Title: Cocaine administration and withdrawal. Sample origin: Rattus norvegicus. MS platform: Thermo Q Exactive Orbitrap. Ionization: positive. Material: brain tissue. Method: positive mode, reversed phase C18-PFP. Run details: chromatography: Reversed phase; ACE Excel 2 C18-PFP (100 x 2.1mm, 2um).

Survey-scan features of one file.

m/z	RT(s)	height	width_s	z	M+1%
789.6	173	4.0e5	3	-	-
760.8	173	1.9e5	3	1	17
546.8	173	1.7e5	3	-	-
592.4	173	1.2e6	2	-	-
506.5	173	1.1e6	2	-	-
674.8	173	7.2e5	2	1	23
789.4	173	4.7e5	3	1	43
474.1	173	2.1e5	3	-	-
667.7	173	1.8e5	3	-	-
592.7	173	9.1e5	3	1	6
667.0	173	4.4e5	2	-	-
636.6	173	3.8e5	2	1	14
793.1	173	2.8e5	2	-	-
500.7	173	1.9e5	3	1	15
973.0	174	1.2e6	3	1	7
700.2	174	4.8e5	2	-	-
811.3	174	4.3e5	2	-	-
874.8	174	3.1e5	3	-	-
996.3	174	2.2e5	2	1	75
624.7	174	2.0e5	3	-	-
810.9	174	5.9e5	4	-	-
777.8	174	5.1e5	2	-	-
999.5	174	2.9e5	2	-	-
244.0	175	9.7e6	2	1	13
246.1	175	8.8e6	2	1	11
818.4	175	7.8e5	3	1	26
488.6	175	2.0e5	2	-	-
375.2	175	2.0e5	2	1	34
545.9	175	1.7e5	3	-	-
655.0	175	4.5e5	3	-	-
566.0	175	2.5e5	2	-	-
855.6	176	3.7e5	2	1	23
196.0	176	2.7e5	3	-	-
642.1	176	5.7e5	2	-	-
513.9	176	2.7e5	2	1	18
855.2	176	1.8e5	4	1	47
877.7	177	8.0e5	2	1	9
432.3	177	4.4e5	2	1	27
747.8	177	1.8e5	2	-	-
702.4	177	9.5e5	2	-	-
877.3	177	3.5e5	3	-	-
585.5	177	1.8e5	2	-	-
479.8	177	3.5e5	3	-	-
599.6	178	1.8e6	3	-	-
799.3	178	7.2e5	4	-	-
798.7	178	6.3e5	3	-	-
599.0	178	3.3e5	2	-	-
774.4	178	2.8e5	2	1	45
697.2	178	2.5e5	2	-	-
633.7	178	1.7e5	4	-	-
729.6	178	5.3e5	3	-	-
871.0	178	2.1e5	2	1	29
638.6	179	2.6e5	3	-	-
810.5	179	6.2e5	2	-	-
911.8	179	4.1e5	3	1	22
663.5	179	2.6e5	3	1	36
352.2	179	3.1e5	2	1	25
682.8	179	1.9e5	5	-	-
708.9	180	2.7e5	2	1	24
596.0	181	1.3e6	3	-	-
794.2	181	7.1e5	2	-	-
595.2	181	2.1e5	4	-	-
477.0	181	2.0e5	4	-	-
237.1	181	4.8e5	2	1	13
214.1	181	2.0e5	2	1	16
590.2	181	2.2e5	3	-	-
786.5	181	2.2e5	4	-	-
743.9	182	1.9e5	3	-	-
959.3	183	1.8e5	3	-	-
713.9	183	4.5e5	2	1	11
767.5	183	3.4e5	3	-	-
639.8	183	2.0e5	2	1	21
958.8	183	1.9e5	3	-	-
771.3	184	5.8e5	3	1	11
770.9	184	1.2e6	3	-	-
617.0	184	3.7e5	2	-	-
476.3	184	4.5e5	2	1	23
813.4	186	5.4e5	2	-	-
761.3	186	2.9e5	3	-	-
139.2	187	5.0e5	2	1	9
160.2	187	2.0e5	2	-	-
376.1	187	1.9e5	2	1	28
234.1	187	3.2e6	2	1	12
217.1	187	2.1e6	2	1	12
267.1	187	1.6e6	2	1	13
449.6	187	1.8e5	2	-	-
796.1	188	2.2e5	2	-	-
758.1	188	1.9e5	3	-	-
293.2	189	1.7e5	2	-	-
307.4	190	2.2e5	2	1	22
520.3	191	4.0e5	2	1	23
588.0	193	3.4e5	2	1	24
775.5	194	4.3e5	3	-	-
705.0	194	2.7e5	3	-	-
861.5	194	5.1e5	2	-	-
969.1	194	2.0e5	3	-	-
564.3	197	2.6e5	2	1	33
834.4	198	8.5e5	2	1	15
917.7	198	6.3e5	3	-	-
764.9	198	7.8e5	2	1	9
706.2	198	3.4e5	2	-	-
917.3	199	3.0e5	4	-	-
151.1	199	1.3e6	2	1	16
831.7	200	5.7e5	3	1	11
914.7	200	4.9e5	3	-	-
762.4	200	3.3e5	3	-	-
954.0	201	7.0e5	2	-	-
795.2	202	1.4e6	2	1	21
867.4	202	1.3e6	3	1	20
681.7	202	4.3e5	2	1	27
734.1	202	9.8e5	3	1	17
608.4	202	2.3e5	2	1	27
757.7	204	2.9e5	3	1	17
247.2	204	2.0e5	2	1	23
855.7	204	1.7e5	3	1	27
470.0	205	4.0e5	2	1	23
453.4	206	3.7e5	2	1	33
871.3	206	5.9e5	2	1	17
697.2	206	3.4e5	2	1	17
335.3	207	2.0e5	2	-	-
352.2	207	2.4e5	2	1	26
870.5	207	1.9e5	4	-	-
198.0	208	8.8e6	2	-	-
182.2	208	2.7e6	2	1	17
199.0	208	2.6e6	2	1	16
361.8	208	3.4e5	2	1	36
378.7	208	2.9e5	2	-	-
204.1	208	2.6e5	2	-	-
383.9	208	2.1e5	2	1	20
657.6	208	1.8e5	2	-	-
595.9	208	1.8e5	2	-	-
181.2	208	1.0e7	2	-	-
180.3	208	1.7e6	2	-	-
203.1	208	8.2e5	2	-	-
360.7	208	7.4e5	2	-	-
135.2	208	4.7e5	3	-	-
377.7	208	3.9e5	2	-	-
382.9	208	3.0e5	2	-	-
594.9	208	2.3e5	2	-	-
167.2	208	2.1e5	3	-	-
597.0	208	2.0e5	2	-	-
737.8	208	1.7e5	2	-	-
151.2	209	3.0e5	3	-	-
737.6	209	2.2e5	3	1	35
850.6	209	1.8e5	3	-	-
850.1	210	4.5e5	3	-	-
626.5	212	6.9e5	2	1	19
834.6	212	4.8e5	2	-	-
357.3	212	3.5e5	2	-	-
834.9	212	3.0e5	3	-	-
666.8	212	2.6e5	3	1	15
888.6	212	2.1e5	3	1	26
764.6	214	3.1e5	2	-	-
824.6	214	2.7e5	2	1	16
995.1	214	2.2e5	2	-	-
765.1	214	2.7e5	2	1	22
379.2	215	2.5e5	2	-	-
884.8	216	2.9e5	2	1	22
828.8	217	4.9e5	3	1	14
861.2	218	2.0e5	1	1	28
401.3	219	2.8e5	2	1	41
669.4	221	2.3e5	3	-	-
836.7	221	3.8e5	2	-	-
280.3	221	2.0e5	2	1	24
151.2	222	1.3e6	2	1	12
150.1	222	6.0e6	2	-	-
298.9	222	5.7e5	2	-	-
182.0	222	3.5e5	3	-	-
167.0	222	3.4e5	2	-	-
300.0	222	2.7e5	2	1	28
149.2	223	4.3e5	2	-	-
633.8	223	1.9e5	2	-	-
423.4	223	1.9e5	2	-	-
941.9	223	1.8e5	2	-	-
180.1	224	5.2e5	3	-	-
163.1	224	1.9e5	3	-	-
772.6	225	8.6e5	2	1	21
900.5	225	3.3e5	2	-	-
901.2	226	1.9e6	2	-	-
676.2	226	6.8e5	2	1	8
445.3	226	2.4e5	2	-	-
243.1	228	4.9e5	2	1	16
171.2	228	1.9e6	3	1	11
896.7	229	4.5e5	3	-	-
744.0	229	3.4e5	2	1	35
467.5	229	3.0e5	2	-	-
930.3	229	2.0e6	2	-	-
902.3	229	3.7e5	3	-	-
891.5	229	3.6e5	3	-	-
929.4	229	1.8e5	2	-	-
744.4	230	7.4e5	3	1	16
455.4	230	2.2e5	2	1	24
320.0	231	2.9e5	2	-	-
352.1	231	2.1e5	2	1	15
319.0	232	5.9e5	2	-	-
301.2	232	5.3e5	2	-	-
603.9	232	4.8e5	2	1	43
302.2	232	3.4e5	2	-	-
489.4	232	2.3e5	2	-	-
300.2	232	1.9e5	2	-	-
602.1	232	1.8e5	3	-	-
879.9	233	4.0e5	3	1	13
754.1	233	2.1e5	2	-	-
511.3	234	2.5e5	2	-	-
306.2	235	3.2e5	2	1	16
913.1	236	2.1e5	4	-	-
904.3	237	2.3e5	3	-	-
912.6	237	3.4e5	3	1	37
533.6	237	2.8e5	2	-	-
220.0	237	2.4e5	2	1	21
735.6	238	3.5e5	2	-	-
980.5	239	1.9e5	3	1	34
555.5	239	2.9e5	3	1	16
366.3	240	2.6e6	2	1	23
934.1	241	2.8e5	5	-	-
812.3	242	1.8e5	3	1	57
970.4	242	1.8e5	3	1	51
599.5	243	2.4e5	2	-	-
939.8	243	1.9e5	2	1	90
929.0	244	1.8e5	3	-	-
913.9	245	2.8e5	3	-	-
195.9	245	2.3e5	15	-	-
139.2	245	2.0e6	2	1	11
914.2	245	5.2e5	3	-	-
213.0	245	1.7e5	2	-	-
212.0	246	4.7e5	2	-	-
195.2	246	2.7e5	2	-	-
820.4	247	1.8e5	3	-	-
426.4	249	2.1e5	3	1	23
449.8	249	2.1e5	2	-	-
479.2	252	1.9e5	2	-	-
493.8	254	2.5e5	1	-	-
906.8	256	2.6e5	2	1	25
508.5	256	2.0e5	2	-	-
523.2	257	1.8e5	2	1	22
966.5	257	3.4e5	2	-	-
971.9	257	2.8e5	2	1	53
198.1	257	2.0e5	4	-	-
161.0	257	1.9e5	2	-	-
977.5	258	2.1e5	3	1	82
537.8	258	1.9e5	2	1	26
552.6	259	2.5e5	2	-	-
567.3	260	2.4e5	2	-	-
582.0	262	2.5e5	2	-	-
454.3	263	2.3e5	6	1	36
625.9	265	1.8e5	2	-	-
989.5	266	3.0e5	2	-	-
242.0	269	2.3e6	2	1	15
225.2	269	1.2e6	2	-	-
256.1	269	2.5e5	2	-	-
256.8	269	2.4e5	2	1	16
226.1	270	1.0e6	2	-	-
209.2	270	5.3e5	2	-	-
227.1	270	4.2e5	2	1	20
199.2	270	2.9e5	2	1	25
322.3	271	3.2e5	2	1	25
551.1	271	2.0e5	2	1	43
408.3	275	2.0e6	2	1	25
223.1	277	1.9e5	2	1	26
872.2	278	2.7e5	3	-	-
871.4	278	1.8e5	3	-	-
541.3	278	1.8e5	2	1	49
877.2	278	1.8e5	3	-	-
559.1	279	1.7e5	3	1	46
576.7	280	1.8e5	2	1	41
603.1	282	1.9e5	2	1	62
256.0	282	8.2e5	2	1	17
239.2	282	3.1e5	2	1	18
611.8	282	1.8e5	2	1	57
242.3	283	1.7e5	2	1	21
158.2	284	9.4e5	2	1	9
396.2	284	3.4e5	3	1	21
279.1	287	2.8e5	2	1	25
244.2	287	3.0e5	2	1	24
96.8	288	1.1e6	6	-	-
936.7	290	2.1e5	3	-	-
102.2	290	3.0e5	81	-	-
935.0	291	4.6e5	2	-	-
225.2	291	6.2e5	2	1	15
850.0	291	3.8e5	2	-	-
186.3	293	3.4e5	2	-	-
209.2	297	6.3e5	2	1	15
179.2	298	1.1e6	2	-	-
468.1	298	6.5e5	2	1	27
300.1	301	3.1e5	2	1	24
330.0	303	3.9e5	2	1	18
217.1	303	2.4e5	2	1	19
234.0	303	1.8e5	2	1	22
306.2	304	5.4e6	2	1	19
289.0	304	1.1e6	2	1	17
311.3	304	4.2e5	2	1	19
333.9	304	2.5e5	2	-	-
288.4	304	2.5e5	2	-	-
262.0	305	6.7e5	2	1	21
245.1	305	4.2e5	2	-	-
540.2	306	3.4e5	2	1	36
426.5	306	2.0e5	2	1	30
246.1	307	6.0e5	2	1	16
277.8	307	3.9e5	2	1	22
229.2	307	3.7e5	2	1	17
283.2	307	2.5e5	2	-	-
260.1	308	3.6e5	2	1	18
354.2	308	4.2e5	2	1	29
359.3	308	2.5e5	2	1	23
324.4	309	3.4e6	2	1	25
323.5	309	5.9e5	2	-	-
346.3	309	3.2e5	2	1	23
647.2	309	2.1e5	2	-	-
428.4	309	1.9e5	2	1	34
332.1	310	8.5e5	2	1	19
337.3	310	3.2e5	2	1	23
235.2	310	2.3e5	2	-	-
612.2	311	2.0e5	2	1	29
426.2	311	7.3e5	2	1	24
456.4	311	1.8e5	1	1	37
314.1	313	2.5e5	2	1	27
378.2	314	1.4e7	2	1	21
361.0	314	4.0e6	2	1	18
383.3	314	1.3e6	2	1	21
329.9	314	4.8e5	2	1	27
313.1	314	2.2e5	2	-	-
360.5	315	3.5e5	2	-	-
334.1	315	5.6e5	2	1	33
279.0	316	5.0e5	3	1	17
339.3	316	2.8e5	2	-	-
87.1	317	5.5e5	15	-	-
340.1	318	3.5e5	2	1	26
345.3	318	1.7e5	2	1	30
290.1	319	2.2e5	3	1	33
252.1	319	2.9e5	2	1	29
206.2	319	1.9e5	2	1	24
662.2	320	4.1e5	2	1	33
96.8	321	2.1e5	2	-	-
542.3	322	9.1e5	2	1	30
564.3	322	2.5e5	2	1	40
450.2	322	1.6e7	2	1	24
433.1	322	5.2e6	2	1	22
455.4	322	2.5e6	2	1	26
500.2	322	6.4e5	2	1	34
522.3	322	2.6e5	2	1	25
492.1	322	1.8e5	3	1	44
518.4	323	4.5e5	2	1	30
476.2	323	3.6e5	2	1	25
614.2	323	2.5e5	2	1	36
368.1	324	6.8e5	2	1	24
373.3	324	2.4e5	2	1	29
494.4	324	1.5e6	2	1	26
516.4	324	4.5e5	2	1	28
452.3	325	4.9e5	2	1	32
714.2	325	3.2e5	2	1	55
640.3	325	5.6e5	2	1	35
544.4	326	1.3e6	2	1	29
502.3	326	6.5e5	2	1	31
566.3	326	4.9e5	2	1	34
520.4	327	2.2e6	2	-	-
542.4	327	7.6e5	2	-	-
996.9	327	4.9e5	1	1	55
394.1	327	1.7e6	1	1	26
478.3	327	1.1e6	1	1	26
399.4	327	4.8e5	1	1	28
955.1	327	4.3e5	1	1	55
500.3	327	3.2e5	2	1	28
504.6	328	6.3e5	2	-	-
522.3	328	1.7e7	2	1	27
527.5	328	3.6e6	2	1	31
505.2	328	3.0e6	2	1	30
564.1	328	1.7e5	2	-	-
370.1	329	2.6e6	2	1	21
375.3	329	6.9e5	2	1	24
726.5	329	6.0e5	2	1	17
353.3	329	2.3e5	2	1	26
544.4	331	2.3e5	2	-	-
346.1	331	1.8e6	2	1	26
642.3	331	9.6e5	2	1	38
480.2	331	9.0e5	2	-	-
351.3	331	3.7e5	2	1	29
678.8	331	1.9e5	2	-	-
329.2	331	1.8e5	2	-	-
496.4	331	8.9e5	1	1	24
420.1	331	5.8e5	1	1	32
518.3	331	3.4e5	1	1	26
425.4	331	3.1e5	1	1	37
396.1	332	4.5e6	1	1	22
401.4	332	1.3e6	1	1	22
778.4	332	7.4e5	2	1	43
379.3	332	5.5e5	1	1	23
594.3	333	8.2e6	2	1	31
522.4	333	2.3e6	2	1	33
577.2	333	1.3e6	2	1	34
544.4	333	1.1e6	2	1	26
576.5	333	2.6e5	2	-	-
599.6	334	1.9e6	2	1	38
480.3	334	1.6e6	2	1	25
959.2	334	6.5e5	2	1	71
320.2	334	3.1e5	2	1	22
502.3	334	3.0e5	2	1	30
303.3	334	1.7e5	2	-	-
372.1	334	2.5e6	2	1	22
377.4	334	8.0e5	2	1	22
730.5	334	7.4e5	2	1	17
